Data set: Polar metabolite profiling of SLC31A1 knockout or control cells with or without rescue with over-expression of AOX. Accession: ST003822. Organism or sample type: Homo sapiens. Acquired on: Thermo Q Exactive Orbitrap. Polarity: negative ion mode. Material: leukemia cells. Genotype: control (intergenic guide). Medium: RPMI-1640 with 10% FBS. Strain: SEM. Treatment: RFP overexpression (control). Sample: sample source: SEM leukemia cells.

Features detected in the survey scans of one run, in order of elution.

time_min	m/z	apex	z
8.60	371.047	1.6e5	-
8.60	144.002	1.4e5	-
8.60	383.986	1.3e5	-
8.60	487.096	1.3e5	-
8.60	294.070	1.2e5	-
8.60	238.979	1.2e5	-
8.60	151.994	1.2e5	-
8.60	438.095	1.2e5	-
8.60	198.986	1.2e5	-
8.60	418.069	1.1e5	-
8.60	380.065	1.0e5	-
8.60	230.987	8.6e4	-
8.60	319.100	8.0e4	-
8.60	325.042	7.8e4	-
8.60	273.092	6.9e4	-
8.60	316.118	6.9e4	-
8.62	242.080	3.7e5	1
8.63	318.097	5.3e5	-
8.63	106.996	4.4e5	-
8.63	165.051	2.2e5	-
8.63	197.022	2.2e5	-
8.63	174.013	1.9e5	-
8.63	98.025	1.7e5	-
8.63	448.123	1.3e5	-
8.63	115.076	1.2e5	-
8.63	165.997	1.1e5	-
8.63	402.118	1.1e5	-
8.63	440.094	9.4e4	-
8.63	469.083	9.0e4	-
8.63	323.045	6.7e4	-
8.65	462.078	1.2e5	-
8.65	381.050	7.9e4	-
8.65	362.041	7.3e4	-
8.65	171.007	8.6e5	-
8.65	88.040	8.3e5	-
8.65	102.020	3.9e5	-
8.65	76.970	3.2e5	-
8.65	219.176	3.1e5	-
8.65	223.046	3.0e5	-
8.65	92.047	1.8e5	-
8.65	665.123	1.2e5	-
8.65	96.009	1.2e5	-
8.65	159.030	9.8e4	-
8.65	335.020	8.2e4	-
8.65	140.036	7.6e4	-
8.65	397.100	7.3e4	-
8.67	363.057	4.3e5	-
8.67	256.096	2.3e5	-
8.67	263.002	8.8e4	-
8.68	119.035	1.5e6	-
8.68	71.014	1.2e6	-
8.68	218.031	7.1e5	-
8.68	319.049	4.9e5	1
8.68	664.120	4.2e5	-
8.68	369.057	3.4e5	-
8.68	263.041	3.0e5	1
8.68	193.024	2.4e5	-
8.68	153.019	2.1e5	-
8.68	318.052	1.8e5	-
8.68	143.072	1.6e5	-
8.68	620.104	1.2e5	-
8.68	278.999	1.2e5	-
8.68	615.185	1.1e5	-
8.68	422.066	8.9e4	-
8.68	445.100	8.1e4	-
8.68	471.100	7.8e4	-
8.68	426.097	7.5e4	-
8.68	666.124	7.3e4	-
8.68	283.046	7.1e4	-
8.69	353.993	5.6e5	-
8.69	449.075	5.4e5	1
8.69	413.095	1.4e5	-
8.69	437.082	8.0e4	-
8.70	348.063	1.2e6	-
8.70	347.044	6.1e5	-
8.70	342.077	3.5e5	-
8.70	122.991	2.7e5	-
8.70	411.079	2.7e5	1
8.70	376.042	2.6e5	-
8.70	350.050	2.5e5	-
8.70	346.047	2.3e5	-
8.70	523.074	1.9e5	1
8.70	382.064	1.9e5	-
8.70	479.086	1.8e5	-
8.70	389.035	1.6e5	-
8.70	431.065	1.4e5	-
8.70	407.064	1.3e5	-
8.70	448.079	1.2e5	-
8.70	420.084	1.1e5	-
8.70	365.073	1.1e5	-
8.70	609.167	1.0e5	-
8.70	429.091	9.4e4	-
8.70	365.018	8.9e4	-
8.72	432.128	6.6e5	1
8.72	391.053	2.2e5	-
8.72	557.144	8.4e4	1
8.72	182.010	8.1e5	-
8.72	266.060	4.7e5	-
8.72	608.161	4.5e5	-
8.72	421.062	3.8e5	-
8.72	246.034	3.0e5	-
8.72	271.004	2.5e5	-
8.72	619.100	2.4e5	-
8.72	429.049	2.3e5	-
8.72	343.031	1.3e5	-
8.75	322.022	9.1e5	-
8.75	126.003	8.2e5	-
8.75	365.037	6.4e5	-
8.75	174.779	6.4e5	-
8.75	72.993	5.1e5	-
8.75	157.014	4.5e5	-
8.75	233.031	3.1e5	-
8.75	361.023	2.5e5	-
8.75	371.084	2.3e5	-
8.77	86.001	1.4e6	-
8.77	375.003	7.6e5	-
8.77	340.061	4.7e5	-
8.77	392.052	2.6e5	-
8.77	331.050	2.4e5	-
8.80	361.048	5.5e5	-
8.80	229.977	4.3e5	-
8.80	350.049	4.0e5	-
8.80	467.106	3.8e5	-
8.80	549.058	3.3e5	-
8.80	488.073	2.7e5	-
8.82	376.006	9.8e4	1
8.82	253.002	7.4e5	1
8.82	272.089	6.4e5	-
8.82	456.087	5.5e5	-
8.82	445.079	3.9e5	-
8.82	351.093	3.5e5	-
8.82	498.039	2.3e5	-
8.85	73.029	6.6e5	-
8.85	226.997	3.7e5	-
8.87	257.981	4.6e5	-
8.87	571.000	3.4e5	1
8.87	471.071	2.4e5	1
8.87	381.049	9.3e4	-
8.87	307.049	8.4e4	-
8.87	83.014	1.2e6	-
8.87	157.014	9.5e5	-
8.87	117.008	6.9e5	-
8.87	337.042	3.5e5	-
8.87	678.141	2.7e5	-
8.89	524.095	1.3e5	-
8.89	550.061	6.9e4	-
8.90	75.009	1.5e6	-
8.90	131.035	1.3e6	-
8.90	374.042	8.4e5	-
8.90	155.000	8.1e5	-
8.90	354.065	4.1e5	-
8.92	211.002	1.5e6	-
8.92	208.986	1.2e6	-
8.92	523.092	7.2e5	-
8.92	334.076	5.2e5	-
8.92	451.072	3.6e5	-
8.95	80.965	1.1e6	-
8.95	174.779	9.5e5	-
8.95	332.076	6.2e5	-
8.95	335.043	6.1e5	-
8.95	88.012	5.7e5	-
8.95	347.060	5.6e5	-
8.95	95.014	5.4e5	-
8.95	213.982	5.0e5	-
8.95	127.999	3.6e5	-
8.95	394.065	2.8e5	-
8.97	175.315	9.9e5	-
8.97	410.103	7.3e5	-
8.97	383.047	2.4e5	-
8.99	424.083	8.3e4	-
9.00	393.014	4.6e5	-
9.00	165.020	4.4e5	-
9.00	458.040	2.8e5	1
9.00	429.050	2.8e5	-
9.00	266.061	2.7e5	-
9.00	283.067	2.6e5	-
9.02	423.078	9.0e5	-
9.02	838.142	8.0e5	-
9.02	389.013	6.2e5	-
9.02	285.025	2.6e5	-
9.04	663.107	8.4e4	-
9.04	508.083	6.9e4	-
9.04	354.065	3.9e5	-
9.04	392.092	3.8e5	-
9.04	540.053	2.8e5	1
9.04	448.080	2.1e5	-
9.04	544.070	2.1e5	-
9.06	371.084	2.3e5	1
9.06	378.075	8.3e4	-
9.07	175.048	1.4e6	-
9.07	229.977	1.2e6	-
9.07	73.029	6.0e5	-
9.07	407.012	5.4e5	-
9.07	324.066	4.3e5	-
9.07	349.042	4.0e5	-
9.07	248.050	4.0e5	-
9.07	379.069	3.8e5	-
9.07	337.078	3.2e5	-
9.07	113.036	3.1e5	-
9.07	279.061	3.0e5	-
